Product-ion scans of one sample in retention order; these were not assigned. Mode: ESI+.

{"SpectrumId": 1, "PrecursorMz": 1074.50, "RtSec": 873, "mz_array": [416.2147, 702.3391, 288.1569, 248.1253, 417.2160, 398.2052, 120.0794, 147.0758, 703.3443, 556.2698, 270.1446, 136.0753, 684.3292, 944.4695, 815.4213, 645.3123, 544.2733], "intensity_array": [100, 46, 32, 26, 24, 18, 17, 16, 16, 16, 16, 16, 16, 16, 15, 13, 12]}

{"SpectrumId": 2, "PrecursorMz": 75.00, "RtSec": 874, "mz_array": [59.0475, 69.0419, 53.0011, 60.0456, 61.0251, 69.0657, 53.0388, 72.0804, 60.0786, 61.0375, 73.0582, 65.0373, 55.0507, 55.0129, 56.0495], "intensity_array": [100, 13, 13, 10, 8, 6, 6, 5, 4, 4, 4, 3, 3, 3, 2]}

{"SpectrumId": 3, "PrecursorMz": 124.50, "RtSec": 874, "mz_array": [118.0874, 58.0657, 59.0494, 59.0712, 65.0392, 73.0676, 77.0403, 121.0304, 109.0784, 70.0660, 72.0790, 86.0712, 114.0917, 109.0128, 91.0541, 108.0783, 106.0649, 120.0841, 93.0337, 107.0705, 103.0538, 53.0368, 80.0500, 122.0634, 68.9796, 55.0538, 83.0488, 122.0994], "intensity_array": [100, 59, 44, 28, 28, 20, 18, 17, 17, 14, 13, 12, 11, 11, 11, 11, 11, 10, 10, 9, 9, 8, 8, 8, 7, 6, 6, 6]}

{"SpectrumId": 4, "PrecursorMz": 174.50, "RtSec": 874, "mz_array": [158.1544, 149.0244, 84.9600, 107.0482, 171.1048, 121.0282, 162.1180, 136.0538, 135.1088, 169.1243, 135.0453, 130.0639, 133.1041, 105.0667, 170.1060, 164.1230, 163.0387, 145.1018, 67.0531, 132.0798, 102.0918, 125.9830, 160.0965, 55.0537, 153.1261, 119.0622, 117.0579, 117.0794], "intensity_array": [100, 67, 48, 47, 44, 44, 43, 40, 40, 39, 36, 35, 34, 32, 31, 31, 31, 31, 30, 29, 29, 29, 29, 28, 28, 25, 24, 24]}

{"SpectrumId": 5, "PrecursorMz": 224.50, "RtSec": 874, "mz_array": [149.0234, 205.1591, 193.0897, 159.0632, 207.1660, 217.1072, 220.1834, 165.0565, 175.1497, 95.0846, 214.0944, 219.1786, 141.0014, 133.0996, 81.0682, 195.1363, 209.1489, 209.0969, 193.1604, 105.0683, 93.0699, 177.1256, 150.0254, 73.0645, 121.1023, 157.0982, 145.0991, 189.1129], "intensity_array": [100, 65, 39, 35, 34, 33, 32, 31, 30, 28, 27, 26, 23, 21, 21, 21, 21, 20, 20, 19, 18, 18, 18, 18, 18, 18, 18, 17]}

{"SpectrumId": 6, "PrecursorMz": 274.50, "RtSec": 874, "mz_array": [149.0209, 150.0252, 256.2964, 205.0820, 121.0629, 240.1473, 237.1406, 133.0966, 241.1770, 193.1210, 129.0517, 161.1305, 201.0452, 95.0836, 252.1536, 57.0681, 270.2774, 121.0269, 255.1683, 121.0976, 203.1056, 223.1733, 264.1556, 81.0685, 259.1975, 173.1293, 209.1492, 189.1582], "intensity_array": [100, 14, 13, 5, 5, 4, 4, 4, 4, 4, 4, 4, 4, 4, 4, 4, 4, 4, 3, 3, 3, 3, 3, 3, 3, 3, 3, 3]}

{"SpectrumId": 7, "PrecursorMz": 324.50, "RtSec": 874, "mz_array": [279.2341, 314.3426, 280.2348, 113.0600, 297.2440, 261.2231, 277.2193, 285.1910, 295.2238, 81.0704, 318.3022, 314.2764, 315.3484, 133.1037, 165.1633, 283.1853, 67.0548, 181.1261, 173.1318, 207.1784, 291.2005, 269.2084, 93.0689, 301.1254, 314.1396, 265.1620, 95.0870, 231.1922], "intensity_array": [100, 24, 21, 21, 17, 10, 9, 7, 7, 6, 6, 6, 6, 5, 5, 5, 5, 5, 5, 4, 4, 4, 4, 4, 4, 4, 4, 4]}

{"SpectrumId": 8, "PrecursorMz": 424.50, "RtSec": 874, "mz_array": [105.0697, 121.0649, 387.1798, 409.1626, 388.1852, 414.3006, 267.1232, 147.0658, 410.1664, 129.0553, 122.0697, 389.1873, 415.3052, 404.2087, 268.1273, 106.0736, 69.0338, 281.1032, 339.2697, 93.0698, 369.1706, 416.3158, 119.0497, 111.0447, 321.2613, 405.2117, 411.1704, 59.0604], "intensity_array": [100, 87, 66, 56, 50, 44, 38, 19, 18, 14, 13, 11, 10, 10, 10, 10, 9, 8, 8, 7, 7, 6, 5, 4, 4, 4, 3, 3]}

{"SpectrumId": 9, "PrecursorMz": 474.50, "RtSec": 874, "mz_array": [414.2988, 415.3014, 472.3018, 432.3085, 450.3176, 339.2677, 451.3176, 341.0146, 433.3128, 321.2563, 445.1147, 416.3100, 456.3341, 429.0881, 469.2581, 466.2985, 455.2508, 340.2684, 425.1371, 322.2565, 215.1786, 399.3266, 454.2756, 430.0946, 417.3143, 133.0923, 462.2501, 187.1450], "intensity_array": [100, 47, 36, 27, 27, 16, 12, 12, 11, 10, 9, 9, 8, 7, 6, 6, 6, 6, 5, 5, 5, 5, 5, 4, 4, 4, 4, 4]}

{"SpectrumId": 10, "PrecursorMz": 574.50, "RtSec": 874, "mz_array": [303.1714, 180.1019, 301.1573, 304.1764, 470.2680, 528.1768, 571.3232, 305.1820, 446.1718, 468.2512, 464.2868, 557.2885, 569.3104, 558.4175, 565.2703, 381.2975, 302.1634, 181.1057, 559.2849, 559.3682, 550.3287, 555.2585, 546.1868, 365.3235, 425.1390, 572.4032, 560.3684, 541.3671], "intensity_array": [100, 75, 28, 21, 18, 18, 17, 16, 16, 15, 14, 13, 13, 12, 12, 12, 11, 11, 11, 10, 10, 9, 9, 9, 9, 9, 9, 9]}

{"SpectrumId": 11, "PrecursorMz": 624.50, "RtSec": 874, "mz_array": [617.2608, 610.1797, 613.2920, 355.0723, 602.1501, 612.1799, 611.2346, 299.1397, 618.2646, 559.3602, 341.1265, 615.3126, 329.1255, 383.3285, 611.1768, 603.1696, 606.2938, 399.3278, 619.2734, 614.3076, 577.3768, 313.1559, 613.4070, 584.1369, 613.1834, 612.2619, 602.3154, 601.3234], "intensity_array": [100, 52, 35, 35, 34, 32, 29, 27, 26, 26, 22, 21, 20, 20, 19, 17, 17, 17, 17, 16, 16, 15, 14, 14, 13, 12, 11, 10]}

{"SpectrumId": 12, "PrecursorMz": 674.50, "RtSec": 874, "mz_array": [651.3472, 302.2157, 653.3525, 652.3536, 663.2842, 657.3051, 671.2866, 285.1896, 425.1387, 655.2988, 668.2150, 658.2675, 661.2491, 655.2166, 329.1468, 429.2977, 429.0941, 475.3071, 303.2132, 667.3088, 661.3447, 526.2325, 409.1649, 660.2150, 666.3077, 301.1541, 664.2930, 207.1728], "intensity_array": [100, 66, 47, 44, 37, 34, 24, 23, 19, 18, 18, 17, 17, 16, 15, 15, 15, 15, 15, 14, 13, 13, 12, 12, 12, 11, 11, 11]}

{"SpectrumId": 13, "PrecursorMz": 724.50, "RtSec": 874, "mz_array": [409.1578, 717.2125, 425.1369, 703.3233, 718.2189, 717.3400, 710.4092, 705.3449, 701.2108, 708.4086, 704.3361, 715.3327, 719.2150, 713.1520, 623.1624, 709.4569, 721.4150, 719.3220, 410.1630, 703.2216, 709.3536, 702.3368, 711.3935, 479.3288, 701.3714, 662.1415, 700.2312, 423.3427], "intensity_array": [100, 92, 73, 70, 52, 41, 41, 39, 37, 37, 31, 30, 28, 27, 26, 25, 24, 24, 24, 23, 22, 22, 21, 20, 20, 18, 18, 18]}

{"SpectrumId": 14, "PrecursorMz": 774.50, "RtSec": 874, "mz_array": [409.1608, 410.1635, 387.1809, 404.2047, 425.1371, 405.2129, 388.1800, 120.0796, 416.2091, 411.1675, 758.2495, 758.5640, 759.4099, 769.4116, 267.1238, 105.0674, 136.0763, 763.3742, 759.2172, 768.3118, 426.1404, 427.1388, 767.4307, 472.3163, 762.8969, 760.2312, 764.3548, 639.3381], "intensity_array": [100, 30, 30, 22, 7, 7, 6, 5, 5, 4, 4, 4, 3, 3, 3, 3, 3, 3, 3, 3, 3, 3, 2, 2, 2, 2, 2, 2]}

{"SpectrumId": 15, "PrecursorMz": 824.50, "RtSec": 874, "mz_array": [425.1364, 426.1419, 427.1392, 811.3062, 428.1399, 812.3159], "intensity_array": [100, 35, 19, 4, 3, 2]}

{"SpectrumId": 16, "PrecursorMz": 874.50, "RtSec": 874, "mz_array": [425.1385, 416.2143, 409.1599, 120.0810, 426.1360, 136.0773, 398.2013, 427.1410, 702.3545, 869.4471, 858.4559, 248.1274, 854.2579, 556.2807, 861.4755, 147.0763, 796.4319, 872.1584, 815.4132, 129.1026, 417.2123, 387.1761, 626.3002, 86.0974, 450.3251, 288.1550, 410.1731, 816.4402], "intensity_array": [100, 58, 51, 49, 30, 27, 22, 21, 20, 18, 17, 16, 15, 15, 15, 14, 14, 14, 14, 13, 13, 13, 13, 13, 13, 13, 12, 12]}

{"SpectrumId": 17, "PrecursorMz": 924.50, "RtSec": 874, "mz_array": [416.2138, 120.0812, 702.3422, 136.0766, 248.1259, 398.1935, 147.0766, 417.2160, 916.5228, 288.1535, 684.3344, 86.0974, 919.8004, 879.4332, 270.1497, 399.2014, 910.7646, 488.2769, 921.7011, 816.4088, 915.5092, 913.3024, 904.4902, 905.4556, 703.3433, 913.7014, 556.2737, 917.8106], "intensity_array": [100, 76, 63, 60, 40, 35, 29, 28, 27, 26, 26, 25, 23, 22, 21, 20, 20, 20, 20, 20, 20, 19, 19, 19, 19, 19, 18, 18]}

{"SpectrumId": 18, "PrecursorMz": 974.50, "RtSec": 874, "mz_array": [416.2127, 702.3412, 120.0801, 288.1582, 248.1243, 136.0757, 684.3302, 147.0763, 970.8864, 417.2197, 398.2006, 968.3424, 968.6268, 556.2712, 703.3471, 971.2729, 971.1697, 972.1040, 972.3053, 966.3156, 969.7313, 972.9835, 574.2739, 815.4260, 972.7729, 966.1420, 966.4896, 270.1442], "intensity_array": [100, 53, 46, 38, 33, 32, 27, 25, 25, 24, 23, 20, 20, 20, 20, 20, 20, 19, 19, 18, 17, 17, 17, 17, 16, 16, 16, 15]}

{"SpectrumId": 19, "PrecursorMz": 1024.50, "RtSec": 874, "mz_array": [416.2157, 702.3388, 288.1574, 248.1267, 120.0816, 417.2191, 147.0766, 398.2050, 136.0760, 645.3221, 1022.8547, 703.3444, 556.2745, 270.1464, 574.2830, 544.2698, 1022.9931, 1020.6202, 944.4512, 684.3314, 1017.8242, 815.4330], "intensity_array": [100, 48, 32, 31, 28, 23, 21, 21, 21, 20, 17, 17, 16, 16, 15, 14, 14, 13, 12, 12, 11, 11]}

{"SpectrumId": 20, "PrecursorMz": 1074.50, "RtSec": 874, "mz_array": [416.2158, 702.3478, 288.1548, 417.2155, 703.3477, 248.1259, 147.0773, 120.0799, 398.2010, 645.3160, 136.0748, 270.1477, 1058.4312], "intensity_array": [100, 39, 27, 26, 23, 20, 20, 17, 17, 15, 15, 14, 12]}

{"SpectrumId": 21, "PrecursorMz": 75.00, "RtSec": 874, "mz_array": [59.0483, 53.0010, 61.0345, 60.0500, 55.0514, 66.0456, 60.0781, 54.0058, 69.0451, 51.0226, 73.0642, 72.0801, 70.0634, 53.0377], "intensity_array": [100, 15, 13, 11, 10, 7, 7, 7, 6, 4, 3, 3, 2, 2]}

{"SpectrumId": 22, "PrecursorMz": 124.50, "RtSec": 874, "mz_array": [118.0865, 58.0657, 59.0504, 91.0546, 121.0292, 65.0385, 93.0655, 73.0665, 51.0234, 109.0160, 119.0769, 122.0969, 59.0737, 108.0797, 70.0645, 121.0821, 72.0817, 61.0416, 79.0550, 53.0039, 81.0707, 67.0445, 84.9605, 84.0446, 77.0425, 115.0666, 109.0612, 60.0450], "intensity_array": [100, 48, 39, 34, 30, 25, 22, 20, 17, 17, 17, 16, 15, 15, 15, 13, 11, 10, 10, 8, 8, 7, 7, 7, 7, 7, 6, 6]}

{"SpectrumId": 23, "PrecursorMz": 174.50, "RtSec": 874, "mz_array": [135.0434, 149.0240, 158.1520, 73.0657, 163.0395, 170.0960, 135.0990, 161.0667, 107.0530, 105.0694, 153.1293, 81.0673, 171.1526, 132.0791, 117.0622, 153.0895, 84.9577, 147.0481, 55.0523, 162.1038, 67.0527, 152.1431, 115.0539, 128.0601, 134.0641, 133.0638, 114.9554, 131.0782], "intensity_array": [100, 84, 83, 48, 42, 39, 37, 36, 36, 35, 34, 34, 34, 33, 32, 32, 32, 31, 31, 29, 27, 27, 26, 26, 23, 23, 23, 23]}

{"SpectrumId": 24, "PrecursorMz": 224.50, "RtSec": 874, "mz_array": [205.1569, 149.0215, 220.1783, 207.1603, 158.0245, 219.1708, 209.1478, 95.0846, 147.1105, 159.0636, 177.1247, 195.1340, 165.0533, 135.0782, 175.1474, 166.0753, 131.0824, 183.1096, 161.0891, 145.0992, 133.0984, 93.0672, 177.0540, 204.1388, 123.1162, 129.0641, 214.0901, 193.0832], "intensity_array": [100, 74, 31, 27, 27, 26, 25, 24, 24, 24, 23, 22, 21, 20, 20, 19, 19, 18, 18, 17, 17, 16, 16, 16, 16, 15, 15, 15]}

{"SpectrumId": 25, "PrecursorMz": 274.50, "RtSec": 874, "mz_array": [149.0239, 256.2980, 150.0278, 261.2219, 205.0863, 270.2754, 201.0482, 121.0291, 267.1173, 241.1761, 195.1417, 239.1534, 226.1791, 81.0702, 193.1184, 161.0977, 235.1610, 219.1745, 237.1438, 121.0645, 133.0971, 254.2488, 57.0712, 265.1906, 245.1514, 147.1162, 177.1617, 223.1685], "intensity_array": [100, 11, 10, 6, 5, 5, 4, 4, 3, 3, 3, 3, 3, 3, 3, 3, 3, 3, 3, 3, 3, 2, 2, 2, 2, 2, 2, 2]}

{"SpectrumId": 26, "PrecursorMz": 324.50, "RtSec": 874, "mz_array": [279.2332, 280.2365, 113.0601, 297.2466, 314.3429, 261.2233, 95.0863, 133.1013, 315.3459, 81.0700, 281.2447, 295.2219, 314.2733, 147.1172, 121.1024, 135.1161, 300.3304, 163.0404, 67.0542, 93.0728, 307.2005, 113.0958, 313.2553, 151.1110, 171.1332, 293.2172, 165.1637, 277.2208], "intensity_array": [100, 22, 18, 16, 15, 10, 8, 7, 7, 7, 6, 6, 6, 5, 5, 5, 5, 5, 5, 4, 4, 4, 4, 4, 4, 4, 4, 4]}

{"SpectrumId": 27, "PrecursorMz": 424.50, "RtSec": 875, "mz_array": [105.0691, 121.0645, 387.1793, 409.1623, 414.3000, 388.1842, 267.1233, 122.0685, 147.0654, 410.1664, 129.0549, 415.3039, 404.2052, 389.1866, 106.0725, 268.1260, 339.2690, 416.3145, 69.0337, 281.1002, 93.0703, 321.2568, 369.1659, 119.0490, 405.2121, 111.0449, 411.1659, 229.1624], "intensity_array": [100, 63, 52, 45, 37, 30, 28, 28, 16, 15, 12, 10, 8, 8, 7, 7, 7, 6, 6, 5, 5, 4, 4, 4, 3, 3, 3, 2]}

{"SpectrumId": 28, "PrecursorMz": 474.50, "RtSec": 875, "mz_array": [414.3018, 415.3065, 472.3045, 450.3222, 432.3087, 339.2679, 321.2565, 445.1184, 341.0206, 451.3265, 416.3082, 433.3150, 429.0921, 453.2476, 466.2970, 381.3152, 471.2550, 425.1374, 460.3018, 215.1815, 454.2822, 456.3326, 340.2741, 470.2613, 147.0671, 446.1190, 469.2654, 467.2445], "intensity_array": [100, 49, 44, 32, 21, 18, 14, 13, 12, 10, 10, 10, 9, 9, 8, 6, 6, 6, 6, 6, 6, 5, 5, 5, 4, 4, 4, 4]}

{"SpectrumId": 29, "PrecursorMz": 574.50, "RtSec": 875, "mz_array": [303.1690, 180.1017, 301.1561, 446.1729, 304.1697, 470.2616, 557.3140, 559.3568, 546.1887, 305.1839, 569.3093, 555.3016, 383.3329, 558.4176, 561.3173, 559.2914, 468.2489, 410.3246, 469.2551, 181.1065, 528.1786, 554.3306, 560.3609, 568.3367, 551.2684, 564.3751, 381.3085, 571.3155], "intensity_array": [100, 70, 31, 25, 24, 20, 19, 18, 16, 15, 14, 14, 14, 14, 13, 12, 12, 12, 11, 11, 11, 11, 11, 10, 10, 10, 10, 9]}

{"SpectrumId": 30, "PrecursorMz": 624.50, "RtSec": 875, "mz_array": [617.2610, 602.1513, 618.2607, 299.1369, 611.2376, 613.2839, 610.1842, 615.3138, 355.0661, 341.1252, 329.1247, 603.1582, 619.2662, 559.3616, 601.2997, 611.1691, 607.3010, 606.2778, 614.3084, 612.1733, 613.3953, 383.3315, 313.1510, 612.2727, 595.3724, 611.3123, 399.3238, 356.0652], "intensity_array": [100, 44, 41, 34, 34, 33, 30, 26, 25, 24, 19, 17, 15, 15, 15, 14, 14, 13, 13, 12, 12, 12, 11, 11, 10, 10, 8, 8]}

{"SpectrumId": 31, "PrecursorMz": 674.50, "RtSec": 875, "mz_array": [651.3497, 652.3506, 302.2148, 653.3452, 655.2172, 665.2861, 661.3179, 285.1880, 663.2857, 355.0832, 657.3278, 654.3475, 657.2341, 658.3741, 409.1604, 341.0150, 329.1505, 671.2296, 526.2476, 669.2682, 668.2145, 429.2997, 638.1938, 471.3339, 671.3438, 661.2286, 453.3211, 658.2572], "intensity_array": [100, 64, 54, 36, 29, 22, 21, 20, 19, 18, 17, 16, 16, 15, 15, 15, 15, 14, 14, 14, 13, 12, 12, 12, 12, 12, 12, 12]}

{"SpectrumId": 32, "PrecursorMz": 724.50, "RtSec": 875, "mz_array": [717.2057, 703.3311, 409.1614, 718.2093, 717.3278, 716.1906, 704.3378, 425.1330, 702.3441, 721.3339, 719.3635, 711.3958, 410.1643, 720.3170, 719.2205, 669.2014, 701.2237, 712.4198, 705.3500, 708.4202, 709.3646, 720.3987, 701.3114, 706.3793, 416.2073, 713.3874, 707.3545, 703.2021], "intensity_array": [100, 73, 66, 55, 51, 49, 40, 36, 35, 31, 29, 29, 28, 25, 25, 24, 24, 24, 24, 23, 22, 22, 21, 21, 21, 20, 20, 20]}

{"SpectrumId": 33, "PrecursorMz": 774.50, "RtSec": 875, "mz_array": [409.1650, 410.1682, 387.1824, 404.2071, 120.0824, 416.2180, 136.0767, 425.1406, 765.3777, 712.3707, 388.1822, 702.3514, 411.1790, 753.3918, 627.2803, 761.4054, 755.3492, 768.3868, 757.3549, 752.4283, 626.2756, 129.1031, 740.3727, 763.4078, 767.3098, 759.3992, 184.0756, 629.3268], "intensity_array": [100, 29, 21, 12, 9, 8, 7, 6, 6, 6, 5, 4, 4, 4, 4, 4, 4, 4, 4, 4, 4, 3, 3, 3, 3, 3, 3, 3]}

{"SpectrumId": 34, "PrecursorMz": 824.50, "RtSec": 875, "mz_array": [425.1362, 426.1411, 427.1390, 811.3074, 428.1385, 416.2159, 120.0811], "intensity_array": [100, 39, 14, 4, 3, 3, 2]}

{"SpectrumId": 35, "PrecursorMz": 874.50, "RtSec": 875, "mz_array": [425.1370, 416.2122, 120.0803, 409.1644, 136.0752, 248.1242, 858.4633, 861.4861, 426.1436, 859.4676, 398.2003, 702.3384, 684.3385, 129.1019, 871.8495, 855.4158, 854.3571, 159.0903, 270.1456, 871.9954, 855.1829, 871.2688, 526.2607, 464.2369, 815.4176, 871.4857, 867.4839, 556.2692], "intensity_array": [100, 69, 50, 38, 38, 36, 29, 29, 24, 22, 21, 21, 20, 19, 18, 18, 18, 18, 18, 17, 17, 16, 16, 16, 15, 15, 15, 15]}

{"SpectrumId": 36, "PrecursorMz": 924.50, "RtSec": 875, "mz_array": [416.2138, 120.0797, 702.3360, 136.0745, 147.0755, 288.1520, 398.2020, 684.3351, 248.1230, 917.8918, 417.2213, 86.0946, 917.6844, 920.1334, 922.2276, 270.1418, 544.2773, 910.6477, 904.5070, 645.3219, 918.3157, 556.2653, 910.8718, 574.2842, 908.8631, 815.4210, 488.2707, 915.3452], "intensity_array": [100, 66, 62, 44, 30, 28, 27, 26, 26, 25, 24, 23, 23, 21, 20, 19, 19, 19, 19, 18, 18, 18, 17, 17, 17, 17, 17, 17]}

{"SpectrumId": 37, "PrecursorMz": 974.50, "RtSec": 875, "mz_array": [416.2151, 702.3438, 120.0807, 248.1244, 970.9933, 136.0758, 288.1552, 417.2151, 147.0767, 398.2019, 970.7733, 556.2687, 684.3272, 968.5639, 270.1473, 971.2648, 961.7494, 966.2410, 971.1232, 86.0966, 815.4252, 703.3456, 972.3764, 974.4947, 645.3195, 816.4304, 544.2740, 944.4629], "intensity_array": [100, 61, 50, 44, 44, 42, 33, 32, 29, 29, 26, 22, 22, 20, 20, 19, 19, 19, 19, 19, 18, 16, 16, 16, 16, 15, 15, 15]}

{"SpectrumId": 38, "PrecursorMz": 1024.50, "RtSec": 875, "mz_array": [416.2155, 702.3444, 288.1580, 248.1268, 120.0811, 136.0770, 417.2163, 1020.7134, 398.2043, 147.0786, 1022.9826, 703.3504, 1018.0349, 544.2708, 815.4189, 1020.4729, 270.1485, 645.3212, 556.2778, 1018.2735, 684.3381, 1020.5978, 1022.8605, 1006.0095, 1010.5330, 944.4711, 574.2809], "intensity_array": [100, 48, 31, 29, 28, 26, 25, 24, 24, 23, 20, 19, 16, 16, 16, 15, 15, 15, 14, 14, 14, 13, 13, 13, 13, 13, 12]}

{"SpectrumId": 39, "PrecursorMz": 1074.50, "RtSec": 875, "mz_array": [416.2161, 702.3417, 288.1572, 248.1244, 417.2200, 398.2026, 703.3400, 120.0814, 147.0777, 815.4204, 684.3326, 136.0766, 270.1445, 944.4645, 645.3193, 574.2885, 556.2817], "intensity_array": [100, 57, 41, 33, 33, 24, 23, 22, 21, 20, 19, 17, 17, 16, 16, 14, 14]}

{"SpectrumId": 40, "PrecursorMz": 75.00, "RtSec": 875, "mz_array": [59.0499, 69.0442, 60.0475, 61.0329, 53.0022, 73.0686, 70.0687, 53.0368, 58.0679, 60.0835, 62.0322, 58.0302, 51.0226], "intensity_array": [100, 25, 17, 16, 11, 5, 4, 4, 4, 4, 3, 3, 2]}

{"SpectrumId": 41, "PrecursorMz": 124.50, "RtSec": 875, "mz_array": [118.0853, 59.0491, 65.0386, 58.0659, 121.0280, 73.0643, 72.0805, 59.0723, 61.0646, 77.0382, 91.0546, 94.0379, 84.0822, 67.0546, 60.0481, 119.0574, 71.0734, 51.0223, 105.0714, 122.1011, 94.0644, 53.0381, 93.0364, 116.0119, 70.0638, 92.0474, 89.0605, 69.0691], "intensity_array": [100, 47, 37, 32, 28, 25, 15, 14, 14, 13, 12, 10, 10, 9, 9, 8, 8, 7, 7, 7, 7, 7, 7, 6, 6, 6, 6, 6]}

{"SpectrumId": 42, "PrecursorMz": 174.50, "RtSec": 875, "mz_array": [158.1517, 149.0217, 170.0952, 171.0983, 158.0933, 150.0267, 162.1094, 141.9567, 152.1409, 135.0999, 163.1166, 151.1113, 159.1541, 115.0544, 133.0648, 105.0686, 89.0591, 84.9584, 163.0754, 147.1118, 161.0884, 139.1104, 73.0642, 151.0676, 130.0628, 112.8947, 159.0853, 167.0686], "intensity_array": [100, 45, 35, 23, 23, 23, 23, 19, 19, 18, 17, 15, 15, 14, 14, 13, 13, 13, 13, 12, 12, 12, 12, 12, 11, 11, 11, 11]}

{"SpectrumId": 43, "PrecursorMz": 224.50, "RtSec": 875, "mz_array": [205.1584, 149.0224, 211.1689, 220.1835, 159.0648, 177.1236, 219.1755, 175.1494, 217.1129, 145.0990, 91.0531, 131.0816, 95.0828, 141.0035, 129.0706, 55.0534, 119.0872, 189.1594, 206.1644, 195.1343, 77.0376, 79.0542, 157.0988, 209.1584, 166.0830, 133.1025, 207.1718, 173.0797], "intensity_array": [100, 51, 27, 27, 25, 18, 18, 16, 16, 15, 15, 15, 14, 14, 13, 13, 12, 12, 12, 12, 12, 12, 11, 11, 10, 10, 10, 10]}

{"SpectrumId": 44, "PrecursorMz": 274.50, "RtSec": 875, "mz_array": [149.0222, 150.0253, 256.2999, 205.0847, 121.0646, 254.2461, 223.1630, 81.0692, 95.0837, 121.0269, 270.2816, 269.1478, 261.2224, 201.0471, 133.0994, 119.0837, 93.0678, 145.1014, 241.1745, 57.0686, 135.1169, 235.1724, 272.2540, 251.2446, 226.1775, 149.1306, 191.0939, 165.1245], "intensity_array": [100, 11, 8, 6, 5, 5, 4, 4, 4, 4, 4, 3, 3, 3, 3, 3, 3, 3, 3, 3, 3, 2, 2, 2, 2, 2, 2, 2]}

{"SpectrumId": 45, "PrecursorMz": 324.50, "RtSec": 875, "mz_array": [279.2335, 314.3434, 280.2352, 113.0603, 297.2437, 133.1021, 285.1891, 95.0870, 315.3466, 298.2469, 121.1001, 314.2705, 261.2217, 81.0704, 131.0868, 291.2006, 135.1167, 149.1335, 318.2833, 109.1014, 295.2321, 293.2127, 289.2075, 189.1655, 223.1710, 311.2136, 139.1136, 275.2025], "intensity_array": [100, 29, 28, 20, 17, 8, 7, 7, 7, 7, 7, 7, 6, 6, 6, 6, 6, 6, 6, 5, 5, 5, 5, 5, 5, 5, 4, 4]}

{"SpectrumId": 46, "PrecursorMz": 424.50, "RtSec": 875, "mz_array": [105.0701, 121.0660, 409.1641, 387.1809, 414.3008, 388.1861, 267.1248, 410.1676, 147.0670, 415.3071, 122.0693, 129.0554, 416.3157, 339.2707, 106.0738, 389.1854, 404.2079, 268.1288, 69.0341, 281.1048, 93.0706, 369.1701, 321.2596, 411.1668, 119.0502, 111.0453, 83.0501, 85.0295], "intensity_array": [100, 64, 56, 53, 48, 32, 27, 16, 15, 14, 10, 10, 9, 9, 7, 7, 7, 6, 6, 6, 5, 5, 5, 5, 4, 4, 3, 3]}

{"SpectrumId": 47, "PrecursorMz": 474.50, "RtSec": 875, "mz_array": [414.3019, 415.3068, 472.3063, 432.3141, 450.3217, 339.2709, 433.3168, 445.1204, 451.3264, 321.2560, 416.3096, 429.0898, 341.0197, 340.2721, 466.3017, 454.2873, 147.0671, 215.1807, 455.2726, 467.2217, 470.2781, 322.2687, 417.3247, 439.3103, 464.2830, 229.1598, 469.2538, 446.1239], "intensity_array": [100, 51, 37, 30, 26, 19, 13, 12, 11, 11, 9, 9, 9, 7, 7, 7, 6, 5, 5, 5, 5, 5, 5, 5, 5, 4, 4, 4]}

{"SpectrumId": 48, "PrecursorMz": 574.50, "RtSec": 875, "mz_array": [303.1708, 180.1014, 301.1524, 470.2629, 304.1748, 558.4161, 569.3129, 305.1866, 559.3472, 546.1869, 383.3191, 446.1715, 563.3633, 541.3871, 528.1736, 468.2450, 561.3423, 410.3225, 551.2363, 559.3151, 341.3077, 181.1046, 553.3231, 564.1964, 557.2794, 554.3026, 555.3796, 558.3156], "intensity_array": [100, 81, 28, 25, 21, 19, 19, 18, 15, 15, 15, 14, 14, 14, 13, 12, 12, 11, 11, 10, 10, 10, 9, 9, 9, 9, 9, 9]}

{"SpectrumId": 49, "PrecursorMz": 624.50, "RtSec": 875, "mz_array": [617.2554, 610.1804, 618.2605, 602.1455, 611.1840, 299.1377, 355.0672, 613.2948, 559.3603, 615.3100, 329.1220, 606.2932, 612.1746, 619.2888, 383.3268, 341.1241, 313.1517, 603.1396, 601.2915, 611.2471, 611.3117, 613.3849, 560.3606, 595.3827, 401.3340, 356.0676, 221.0852, 365.3146], "intensity_array": [100, 69, 56, 47, 44, 41, 35, 32, 30, 29, 29, 25, 25, 24, 22, 21, 16, 15, 15, 15, 14, 14, 14, 14, 13, 12, 12, 12]}

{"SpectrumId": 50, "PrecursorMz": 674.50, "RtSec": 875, "mz_array": [651.3469, 652.3523, 653.3439, 302.2147, 654.3594, 657.3148, 655.2271, 663.2924, 409.1625, 425.1339, 667.2166, 329.1500, 671.2628, 658.3939, 659.2906, 656.2231, 672.4078, 653.2426, 285.1884, 660.2231, 481.1460, 528.2022, 295.3009, 665.2971, 526.2377, 651.2320, 669.2611, 547.1912], "intensity_array": [100, 47, 39, 36, 22, 22, 21, 20, 19, 17, 14, 14, 13, 12, 12, 11, 11, 11, 11, 10, 10, 10, 10, 10, 9, 9, 9, 9]}

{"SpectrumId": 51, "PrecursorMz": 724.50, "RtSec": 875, "mz_array": [409.1587, 425.1342, 717.2139, 703.3395, 426.1409, 708.4095, 410.1623, 705.3537, 718.2186, 719.2180, 718.3812, 584.1480, 715.3293, 717.3513, 387.1884, 716.1857, 427.1317, 722.3953, 699.2240, 720.4056, 709.3686, 719.3790, 715.2381, 709.4537, 714.3505, 415.3047, 706.3458, 497.3356], "intensity_array": [100, 94, 51, 38, 37, 25, 24, 21, 21, 19, 18, 18, 18, 17, 15, 14, 13, 12, 12, 12, 12, 11, 11, 11, 11, 10, 10, 9]}

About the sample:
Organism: Homo sapiens
Instrument: TripleTOF 5600+
Study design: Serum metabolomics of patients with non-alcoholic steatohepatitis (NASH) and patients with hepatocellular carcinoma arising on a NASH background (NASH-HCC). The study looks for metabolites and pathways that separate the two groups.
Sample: clinical group: NASH with hepatocellular carcinoma; method: SWATH positive mode; material: serum
Dataset: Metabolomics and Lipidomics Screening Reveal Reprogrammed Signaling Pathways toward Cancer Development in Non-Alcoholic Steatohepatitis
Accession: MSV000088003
